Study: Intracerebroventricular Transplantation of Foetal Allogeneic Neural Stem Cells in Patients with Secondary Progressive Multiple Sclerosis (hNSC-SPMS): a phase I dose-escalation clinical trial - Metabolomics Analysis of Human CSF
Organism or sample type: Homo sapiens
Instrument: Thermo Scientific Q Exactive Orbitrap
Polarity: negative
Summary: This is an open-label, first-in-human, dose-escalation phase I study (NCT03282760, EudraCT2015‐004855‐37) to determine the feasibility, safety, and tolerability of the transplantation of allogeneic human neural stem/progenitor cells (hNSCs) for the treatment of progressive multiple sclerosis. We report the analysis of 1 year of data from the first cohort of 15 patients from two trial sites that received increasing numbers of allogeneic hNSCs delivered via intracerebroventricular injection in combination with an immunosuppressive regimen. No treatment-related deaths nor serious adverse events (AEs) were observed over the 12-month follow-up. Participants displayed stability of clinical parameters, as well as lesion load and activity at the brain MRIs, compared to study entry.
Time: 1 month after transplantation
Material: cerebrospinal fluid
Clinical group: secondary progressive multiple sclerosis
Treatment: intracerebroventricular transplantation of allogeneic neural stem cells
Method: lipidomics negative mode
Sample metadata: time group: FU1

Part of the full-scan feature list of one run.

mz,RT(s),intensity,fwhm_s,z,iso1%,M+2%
501.0270,283,2.7e4,2,1,41,-
360.9772,283,2.6e4,3,-,-,-
223.3763,283,1.9e4,4,-,-,-
188.0099,283,1.9e4,10,-,-,-
201.3234,283,1.7e4,3,-,-,-
517.0043,283,1.6e4,3,-,-,-
247.0138,283,1.5e4,32,-,-,-
394.9610,283,1.4e4,4,-,-,-
364.9889,283,1.2e4,3,-,-,-
172.9935,283,1.1e4,19,-,-,-
487.0110,283,9.3e3,2,-,-,-
212.9477,283,9.2e3,3,-,-,-
220.9958,283,7.5e4,6,-,-,-
379.0041,283,5.2e4,3,1,28,-
441.0185,283,5.0e4,3,-,-,-
377.9856,283,3.8e4,11,-,-,-
392.9658,283,3.6e4,5,-,-,-
425.0410,283,3.3e4,3,-,-,-
222.9770,283,2.9e4,4,-,-,-
174.9918,283,2.8e4,9,-,-,-
189.0068,283,2.5e4,28,-,-,-
456.9959,283,2.1e4,2,-,-,-
476.9859,283,1.9e4,3,-,-,-
190.9856,283,1.8e4,6,-,-,-
427.0027,283,1.5e4,3,-,-,-
352.9336,283,1.5e4,3,-,-,-
317.0043,283,1.3e4,3,-,-,-
279.0760,283,1.3e4,5,-,-,-
474.9685,283,1.1e4,3,-,-,-
258.9844,283,1.0e4,3,-,-,-
232.9979,283,9.2e3,6,-,-,-
238.9898,283,5.8e4,4,-,-,-
303.0229,283,4.9e4,3,-,-,-
237.9924,283,4.7e4,4,-,-,-
269.0135,283,3.9e4,3,-,-,-
378.9841,283,3.3e4,4,1,27,-
194.9814,283,3.0e4,3,-,-,-
254.9489,283,2.6e4,3,-,-,-
284.9909,283,2.4e4,3,-,-,-
523.0217,283,1.6e4,2,-,-,-
